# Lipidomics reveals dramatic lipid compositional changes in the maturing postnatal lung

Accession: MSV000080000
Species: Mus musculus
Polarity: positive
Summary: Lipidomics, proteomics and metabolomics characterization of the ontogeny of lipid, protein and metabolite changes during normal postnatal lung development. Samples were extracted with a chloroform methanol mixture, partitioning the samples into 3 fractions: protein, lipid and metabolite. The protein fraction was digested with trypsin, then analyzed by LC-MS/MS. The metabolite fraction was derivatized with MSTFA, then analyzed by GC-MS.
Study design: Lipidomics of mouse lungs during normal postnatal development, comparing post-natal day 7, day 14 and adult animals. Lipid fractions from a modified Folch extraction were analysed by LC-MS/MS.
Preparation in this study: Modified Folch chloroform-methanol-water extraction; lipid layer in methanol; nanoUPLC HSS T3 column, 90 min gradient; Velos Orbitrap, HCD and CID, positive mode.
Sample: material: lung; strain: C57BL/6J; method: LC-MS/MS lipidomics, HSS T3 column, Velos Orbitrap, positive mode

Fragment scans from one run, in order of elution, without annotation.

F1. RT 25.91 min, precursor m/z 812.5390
>60% | 627.507
5-25% | 183.973; 794.437
<5% | 207.867; 341.306; 605.619; 628.588; 725.520; 753.601

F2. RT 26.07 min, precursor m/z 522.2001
>60% | 184.072
25-60% | 104.107
5-25% | 359.025; 462.302; 504.344
<5% | 143.913; 348.289; 358.213; 388.813; 411.985; 425.056; 429.085; 460.664; 468.987

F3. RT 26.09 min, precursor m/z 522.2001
>60% | 445.029
5-25% | 184.028; 504.425
<5% | 459.381; 462.268; 477.173

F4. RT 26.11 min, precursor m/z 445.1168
>60% | 360.026
25-60% | 149.044; 342.015; 359.026
5-25% | 150.043; 167.054; 176.991; 177.994; 225.042; 226.041; 325.983; 341.015; 428.351
<5% | 128.017

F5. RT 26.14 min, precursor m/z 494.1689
>60% | 476.447
25-60% | 434.226; 449.371; 475.470
5-25% | 184.044; 293.220; 431.287; 436.219; 437.415; 448.406; 452.395; 459.313; 462.453; 477.382

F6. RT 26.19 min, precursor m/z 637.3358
>60% | 353.186; 581.282; 637.339
5-25% | 165.030; 241.061; 297.123; 393.084; 525.156; 525.221; 581.201
<5% | 184.072; 229.098; 239.082; 337.022

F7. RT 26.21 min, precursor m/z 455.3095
>60% | 455.310
<5% | 144.101; 255.158; 293.281; 294.283; 297.205; 321.203; 381.263; 395.313; 396.316; 409.107; 435.871

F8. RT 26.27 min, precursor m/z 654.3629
>60% | 184.072
5-25% | 124.999; 185.075
<5% | 98.905; 143.896; 431.439; 488.346; 514.005

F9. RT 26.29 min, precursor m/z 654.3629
>60% | 637.397
5-25% | 184.048; 591.456; 594.343; 595.292; 636.385
<5% | 184.968; 195.108; 313.277; 339.249; 593.383; 596.425; 609.544; 611.365

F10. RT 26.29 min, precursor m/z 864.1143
>60% | 184.072
25-60% | 207.996
5-25% | 212.169; 281.038; 337.891; 464.233; 479.213; 643.014; 760.514; 776.524; 860.511
<5% | 142.096; 232.261; 441.653

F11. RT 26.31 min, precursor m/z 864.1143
>60% | 805.710; 846.615
25-60% | 679.630; 761.570; 776.575; 803.527; 804.612; 828.735; 845.508
5-25% | 526.418; 556.083; 678.697; 718.742; 847.537

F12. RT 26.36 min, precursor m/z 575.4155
>60% | 387.277; 517.313
5-25% | 499.329; 557.323
<5% | 515.467

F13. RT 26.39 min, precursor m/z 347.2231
>60% | 235.207; 329.243
25-60% | 290.269; 305.169
5-25% | 178.142; 207.108; 223.099; 250.191; 271.155; 275.210; 287.130; 289.140; 330.260; 341.018

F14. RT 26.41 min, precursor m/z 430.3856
>60% | 311.253
25-60% | 341.966; 342.920
5-25% | 312.259; 320.846; 340.987
<5% | 318.921; 359.934; 412.269

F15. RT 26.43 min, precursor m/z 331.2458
>60% | 313.207
25-60% | 252.998
5-25% | 185.199; 191.140; 219.265; 255.044; 267.091; 271.263; 285.096; 286.151; 295.257; 314.263
<5% | 189.179; 197.093

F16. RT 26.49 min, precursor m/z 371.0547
>60% | 328.913; 355.022
25-60% | 353.036
5-25% | 128.921; 147.040; 194.977; 241.144; 259.133; 294.917; 310.930; 329.898
<5% | 203.005; 286.864; 354.252

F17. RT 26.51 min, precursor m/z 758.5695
>60% | 184.024
5-25% | 281.041; 429.276; 503.153; 677.562; 699.510; 740.516; 741.461
<5% | 353.238; 496.448; 673.390; 698.445; 700.457

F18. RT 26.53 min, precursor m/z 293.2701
>60% | 221.192; 236.186
25-60% | 250.193
5-25% | 124.148; 138.072; 153.080; 164.114; 178.099; 210.160; 235.203; 275.174; 276.268
<5% | 141.151; 170.201

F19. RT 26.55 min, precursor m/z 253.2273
>60% | 196.079; 235.165
25-60% | 138.027; 236.172
5-25% | 178.155; 193.110; 194.230; 194.985; 210.979; 217.185
<5% | 98.116; 139.005; 156.063; 197.080

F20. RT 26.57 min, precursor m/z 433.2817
>60% | 216.034; 231.098; 341.244; 377.175; 433.279
25-60% | 258.101; 323.178; 415.277
5-25% | 243.177; 257.202; 313.317; 320.872; 416.221; 418.229

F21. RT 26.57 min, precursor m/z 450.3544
>60% | 128.017; 294.313; 296.321
25-60% | 126.021; 129.859; 236.052; 240.136; 295.317; 347.227; 348.224; 387.153; 391.295; 450.357
5-25% | 361.428

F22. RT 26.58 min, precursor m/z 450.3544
>60% | 433.299
25-60% | 391.228; 405.380; 432.390
5-25% | 341.279; 348.220; 369.141; 390.280; 392.392; 407.319; 415.376; 434.250
<5% | 296.330; 353.342

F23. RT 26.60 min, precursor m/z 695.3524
>60% | 184.072
5-25% | 185.076; 387.179; 554.444
<5% | 108.066; 133.085; 178.960; 190.841; 272.340; 326.126; 575.498; 593.591; 597.481; 637.338

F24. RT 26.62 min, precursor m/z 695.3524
>60% | 387.182
25-60% | 184.041; 635.433; 637.457; 677.382
5-25% | 554.543; 563.227; 571.555; 597.421; 619.588; 651.387; 676.655; 678.312; 687.050

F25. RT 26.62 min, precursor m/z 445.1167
>60% | 347.223; 359.026
25-60% | 149.044; 341.016
5-25% | 123.043; 165.090; 167.054; 176.992; 225.042; 324.984; 329.030; 342.996; 365.228; 366.191

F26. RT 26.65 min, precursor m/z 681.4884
>60% | 672.964
25-60% | 547.010; 637.213; 673.581
5-25% | 341.285; 355.900; 378.030; 385.409; 538.029; 538.867; 607.230; 628.980; 663.227; 664.484

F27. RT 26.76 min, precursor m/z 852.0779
>60% | 667.609; 834.765
25-60% | 793.546
5-25% | 184.033; 339.361; 649.537; 666.631; 765.504; 767.375; 792.542; 808.491; 816.407; 833.598; 835.719

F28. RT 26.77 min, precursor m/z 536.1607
>60% | 299.060
25-60% | 149.044; 281.049; 415.034
5-25% | 104.106; 167.054; 184.072; 221.083; 223.062; 239.093; 341.016; 344.974; 359.026
<5% | 225.041

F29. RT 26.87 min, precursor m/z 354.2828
>60% | 103.055; 175.067
25-60% | 337.218
5-25% | 336.238
<5% | 267.075; 280.254; 295.205

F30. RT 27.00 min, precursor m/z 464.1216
>60% | 446.340; 447.110
25-60% | 419.367; 445.417
5-25% | 365.237; 401.454; 403.299; 404.319; 405.103; 408.194; 421.292; 428.361; 447.996
<5% | 427.517

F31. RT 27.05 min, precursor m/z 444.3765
>60% | 311.292; 426.339
25-60% | 427.285; 429.152
5-25% | 190.200; 337.179; 363.221; 370.125; 381.368; 383.295; 384.158; 385.299; 399.170; 409.257

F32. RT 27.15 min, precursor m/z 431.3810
>60% | 98.984
5-25% | 149.044; 208.952; 210.949; 344.016; 360.025; 361.025; 362.024
<5% | 207.190; 216.141; 257.251; 313.298; 331.878; 372.964

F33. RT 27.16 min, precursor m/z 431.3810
>60% | 244.145; 245.145
25-60% | 228.151; 229.133; 320.905; 343.989
5-25% | 173.064; 174.075; 199.106; 210.156; 227.150; 322.873; 341.305; 415.240

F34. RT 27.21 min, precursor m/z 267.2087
>60% | 210.228; 249.195
25-60% | 169.029; 183.114; 197.158; 211.215; 225.211
5-25% | 171.144; 185.167; 195.224; 199.159; 231.168; 239.103; 250.203

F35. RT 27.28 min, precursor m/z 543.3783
>60% | 487.090
25-60% | 99.026; 101.021; 128.953; 331.093
5-25% | 156.931; 265.938; 275.027; 361.725; 384.278; 441.908; 512.410

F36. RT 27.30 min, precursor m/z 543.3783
>60% | 331.129; 413.331; 525.326
25-60% | 483.445; 487.104; 508.421; 526.361
5-25% | 332.047; 484.285; 485.319; 487.983; 499.596; 501.283; 507.264

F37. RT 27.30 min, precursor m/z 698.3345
>60% | 597.216; 653.279
25-60% | 541.154
5-25% | 329.095; 409.061
<5% | 99.026; 184.072; 385.157; 485.092; 598.224; 654.286

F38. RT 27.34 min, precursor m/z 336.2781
>60% | 319.259
5-25% | 162.114; 202.191; 236.191; 268.915; 277.112; 287.278; 301.252; 318.254
<5% | 123.106; 176.157; 237.147; 259.267; 276.189

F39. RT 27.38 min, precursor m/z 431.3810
>60% | 244.064
25-60% | 228.166
5-25% | 163.121; 173.060; 175.138; 181.123; 193.126; 198.153; 209.175; 211.098; 226.151; 227.126; 272.191
<5% | 191.090

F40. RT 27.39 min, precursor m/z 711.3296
>60% | 711.321
25-60% | 653.090; 693.485
5-25% | 184.076; 195.021; 237.113; 239.135; 282.100; 489.578; 623.538; 629.001; 667.250; 667.881; 668.551

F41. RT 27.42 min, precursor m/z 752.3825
>60% | 653.240; 693.550; 734.582
25-60% | 364.317; 389.380; 392.320; 611.571; 692.720
5-25% | 184.141; 569.572; 628.711; 654.372; 710.299; 735.310

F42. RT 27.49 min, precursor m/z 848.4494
>60% | 663.552; 830.529
5-25% | 184.042; 196.112; 575.558; 676.562; 728.499; 730.461; 772.565; 788.492; 798.564; 804.508; 812.622; 816.722

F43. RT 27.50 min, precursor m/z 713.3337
>60% | 653.344; 695.258
25-60% | 654.499; 655.473; 696.071
5-25% | 429.253; 457.533; 572.432; 584.398; 610.253; 615.592; 628.129; 639.376; 669.184

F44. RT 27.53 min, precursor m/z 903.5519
>60% | 643.623; 885.508
25-60% | 886.594
5-25% | 586.400; 625.516; 718.608; 762.453; 816.410; 817.562; 818.766; 843.690; 844.564; 859.286; 860.340

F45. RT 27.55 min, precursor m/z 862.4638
>60% | 844.550
25-60% | 677.518; 775.473; 803.219
5-25% | 184.056; 210.135; 655.506; 688.698; 700.527; 721.723; 722.553; 764.709; 780.605; 802.049

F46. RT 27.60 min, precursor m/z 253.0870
>60% | 235.149
25-60% | 196.096; 236.121
5-25% | 138.180; 178.085; 193.131; 194.223; 195.097; 211.071; 221.191
<5% | 98.112; 196.841; 207.222; 217.229

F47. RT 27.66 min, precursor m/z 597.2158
>60% | 541.154; 597.216
25-60% | 329.095
5-25% | 99.026; 352.999; 409.061; 485.092
<5% | 147.116; 255.022; 273.033; 311.084

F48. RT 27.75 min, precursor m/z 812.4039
>60% | 627.614
5-25% | 183.968; 752.592; 794.529
<5% | 185.003; 207.962; 605.593; 628.522; 653.444; 671.563; 725.552; 753.495; 776.424; 793.883

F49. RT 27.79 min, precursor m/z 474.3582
>60% | 349.296; 418.217
25-60% | 125.956; 306.182; 362.195; 390.303; 417.309
5-25% | 331.255; 334.142; 348.159; 376.267; 415.124; 456.171; 457.376

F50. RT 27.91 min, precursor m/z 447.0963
>60% | 149.023; 230.152; 361.020
25-60% | 121.930; 133.879; 137.132; 177.119; 216.134; 263.304; 275.753; 310.312; 332.000; 430.267; 444.717

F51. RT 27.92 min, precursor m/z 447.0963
>60% | 289.102; 429.123; 431.045
25-60% | 141.067; 307.173
5-25% | 85.094; 99.063; 387.199; 389.209; 391.229; 403.252; 405.198; 411.246; 430.130

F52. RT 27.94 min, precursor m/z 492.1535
>60% | 447.308; 474.270
25-60% | 475.320
5-25% | 338.252; 358.312; 404.060; 418.108; 419.418; 429.278; 432.308; 433.393; 434.286; 448.250; 450.302

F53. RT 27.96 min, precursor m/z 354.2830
>60% | 103.050; 175.073
25-60% | 337.226
5-25% | 336.208
<5% | 266.899; 280.296

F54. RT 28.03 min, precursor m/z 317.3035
>60% | 93.024; 299.226
25-60% | 75.075; 285.209
5-25% | 219.115; 257.194; 267.252
<5% | 135.097; 187.098; 201.153; 205.263; 215.128; 233.266; 235.096

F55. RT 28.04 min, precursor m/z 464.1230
>60% | 446.365; 447.142
25-60% | 445.391
5-25% | 403.441; 404.435; 418.797; 419.436; 427.342; 428.418
<5% | 177.146; 334.240; 401.324; 420.336; 448.356

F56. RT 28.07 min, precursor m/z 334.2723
>60% | 317.179
5-25% | 135.082; 161.122; 175.191; 201.067; 235.134; 243.184; 257.230; 267.241; 285.275; 316.182
<5% | 149.180; 203.216; 299.166

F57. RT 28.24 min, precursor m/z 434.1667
>60% | 237.078
5-25% | 98.984; 163.059; 231.147; 364.022
<5% | 181.070; 216.137; 232.152; 299.058; 311.097; 362.023; 377.217

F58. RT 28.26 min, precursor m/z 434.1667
>60% | 385.094
25-60% | 237.039; 416.993
5-25% | 322.976
<5% | 346.068; 374.248; 385.923; 389.109; 390.272

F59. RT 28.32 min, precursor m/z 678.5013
>60% | 183.970
5-25% | 660.434; 661.459
<5% | 593.297; 620.199; 633.288; 635.114; 642.697; 657.152

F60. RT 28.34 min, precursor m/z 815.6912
>60% | 183.985; 630.558
25-60% | 797.616
5-25% | 184.960; 629.706; 674.544; 675.537; 730.438; 755.668; 756.460; 772.563; 779.514; 798.559
<5% | 773.491

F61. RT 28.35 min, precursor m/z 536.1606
>60% | 299.060
25-60% | 149.044; 281.049; 344.974; 415.034
5-25% | 167.054; 221.083; 223.062; 225.041; 239.093; 341.015; 359.026
<5% | 184.072; 395.349

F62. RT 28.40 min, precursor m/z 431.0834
>60% | 361.024
25-60% | 98.984; 343.013
5-25% | 149.044; 151.041; 167.054; 208.952; 210.948; 311.292; 341.015; 342.015; 359.026; 360.026; 431.084

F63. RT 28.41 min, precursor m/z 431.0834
>60% | 342.979
25-60% | 320.797
5-25% | 311.230; 318.937; 340.973; 341.984; 413.213
<5% | 209.015; 237.026; 312.337; 343.826; 361.089; 371.189; 415.135

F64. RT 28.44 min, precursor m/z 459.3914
>60% | 403.200
25-60% | 347.138
5-25% | 132.872; 142.987; 146.980; 153.137; 187.866; 228.966
<5% | 153.168; 239.748

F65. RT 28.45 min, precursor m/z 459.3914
>60% | 403.147
25-60% | 441.152; 442.282
5-25% | 177.079; 351.264; 355.116; 399.033; 402.146; 404.253; 405.305; 414.296; 415.278; 427.334; 443.200

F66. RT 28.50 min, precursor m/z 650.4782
>60% | 488.441
5-25% | 184.001; 590.448; 606.868; 632.369; 633.361
<5% | 353.193; 478.529; 509.467; 591.369; 592.437; 595.264; 607.605; 620.641

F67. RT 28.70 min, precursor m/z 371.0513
>60% | 328.952; 355.058
25-60% | 194.984; 259.130; 353.157
5-25% | 129.062; 147.050; 241.181; 295.032; 311.144
<5% | 253.038; 269.000; 312.161; 313.149

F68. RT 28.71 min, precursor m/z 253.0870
>60% | 196.127; 235.172
25-60% | 138.084; 211.012; 236.174
5-25% | 178.110; 193.065; 195.093
<5% | 153.153; 156.157; 194.145; 197.203; 210.181; 217.199

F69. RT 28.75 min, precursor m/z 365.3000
>60% | 365.300
5-25% | 211.044; 245.101; 261.096; 263.111; 279.106; 313.163; 315.179; 331.173
<5% | 193.033; 195.049; 229.106; 247.116; 297.168

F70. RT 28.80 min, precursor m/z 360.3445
>60% | 93.069; 95.085; 105.069; 119.084; 121.101; 129.054; 135.115; 145.100; 186.929; 305.093
25-60% | 91.054; 92.090; 148.098; 167.842

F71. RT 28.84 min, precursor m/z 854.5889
>60% | 184.003; 669.552; 836.586
5-25% | 478.297; 651.596; 667.650; 668.609; 795.460; 818.665
<5% | 616.551; 713.620; 767.577; 810.661; 837.637

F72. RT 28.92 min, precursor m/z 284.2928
>60% | 266.184; 267.160
25-60% | 192.894; 225.092
5-25% | 166.175; 184.135; 197.130; 224.259; 239.194; 240.283; 242.136; 243.033; 248.270; 265.316

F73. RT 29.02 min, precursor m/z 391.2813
>60% | 149.030; 279.107
5-25% | 113.150; 167.058; 261.052; 373.355; 374.325
<5% | 280.295; 299.142; 331.205

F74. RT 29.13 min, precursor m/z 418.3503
>60% | 344.374; 400.287; 401.213
25-60% | 326.264; 362.217
5-25% | 130.976; 180.129; 229.044; 337.109; 345.279; 355.330; 373.191; 382.307; 383.307

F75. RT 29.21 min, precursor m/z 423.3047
>60% | 405.349
25-60% | 229.129; 251.102; 406.263
5-25% | 195.159; 252.126; 311.177; 338.851; 341.118; 349.297; 363.322; 378.262; 382.338; 387.208

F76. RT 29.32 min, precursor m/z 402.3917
>60% | 357.254
5-25% | 279.291; 297.329; 339.205; 366.340; 384.350; 385.224
<5% | 312.368; 329.277; 342.064; 355.834; 367.331; 371.953; 402.387

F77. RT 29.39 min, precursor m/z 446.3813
>60% | 430.092
25-60% | 428.392; 429.435
5-25% | 180.984; 308.160; 342.083; 383.191; 386.180; 387.327; 404.255; 411.298; 431.186
<5% | 191.215; 216.086

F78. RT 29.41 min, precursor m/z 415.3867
>60% | 397.382
25-60% | 398.300
5-25% | 256.116; 283.164; 327.091; 337.161; 341.184; 343.723; 355.063; 357.228; 359.138; 370.295; 371.281; 379.271

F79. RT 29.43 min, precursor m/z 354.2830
>60% | 102.998; 175.051
25-60% | 337.166
5-25% | 266.929; 336.089
<5% | 295.219

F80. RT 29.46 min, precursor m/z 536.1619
>60% | 299.060
25-60% | 149.044; 281.049; 395.349; 415.034
5-25% | 167.054; 221.083; 223.062; 239.093; 341.016; 344.974; 359.026; 476.319; 503.105

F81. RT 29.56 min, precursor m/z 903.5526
>60% | 643.704
25-60% | 844.453; 860.713
5-25% | 336.298; 625.583; 800.505; 811.629; 813.571; 817.658; 829.293; 843.732; 859.765; 885.421; 887.068

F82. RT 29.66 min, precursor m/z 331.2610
>60% | 299.198
25-60% | 249.213; 252.982; 271.243; 281.192; 313.338
5-25% | 161.145; 189.154; 201.159; 203.158; 217.204; 235.175; 255.002; 289.184

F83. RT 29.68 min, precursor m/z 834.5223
>60% | 649.581; 747.504
25-60% | 184.001; 775.637
5-25% | 355.112; 550.330; 627.536; 693.672; 736.663; 774.675; 791.466; 798.436; 812.366; 816.468

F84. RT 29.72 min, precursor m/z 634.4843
>60% | 472.454
5-25% | 184.111; 574.385; 616.431; 617.431
<5% | 443.330; 473.544; 573.703; 575.360

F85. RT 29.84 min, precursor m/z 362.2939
>60% | 345.231
25-60% | 295.207; 313.183
5-25% | 149.136; 175.145; 176.103; 187.119; 189.136; 203.052; 216.154; 229.095; 271.263; 285.153; 344.298

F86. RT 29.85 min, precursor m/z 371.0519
>60% | 329.007; 355.024
25-60% | 353.092
5-25% | 129.055; 147.044; 194.960; 241.139; 259.104; 294.949; 310.978
<5% | 203.038; 252.970; 268.929; 353.935

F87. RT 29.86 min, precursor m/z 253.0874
>60% | 196.121; 235.157
25-60% | 138.058; 178.116; 236.151
5-25% | 193.069; 195.078; 207.224; 210.970
<5% | 139.030; 156.105; 179.140; 197.099; 221.247

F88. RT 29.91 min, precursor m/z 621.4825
>60% | 184.072
25-60% | 185.076
5-25% | 186.076
<5% | 124.999

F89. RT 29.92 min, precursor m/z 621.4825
>60% | 184.021
25-60% | 184.988
5-25% | 185.975; 603.485
<5% | 602.829

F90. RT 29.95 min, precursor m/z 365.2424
>60% | 347.267
25-60% | 305.279; 307.226; 348.232
5-25% | 108.981; 221.008; 277.163; 282.192; 297.142; 319.215; 321.255; 323.185; 324.184; 330.293

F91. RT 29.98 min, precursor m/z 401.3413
>60% | 383.318
5-25% | 257.141; 365.301
<5% | 203.085; 207.154; 217.080; 271.178
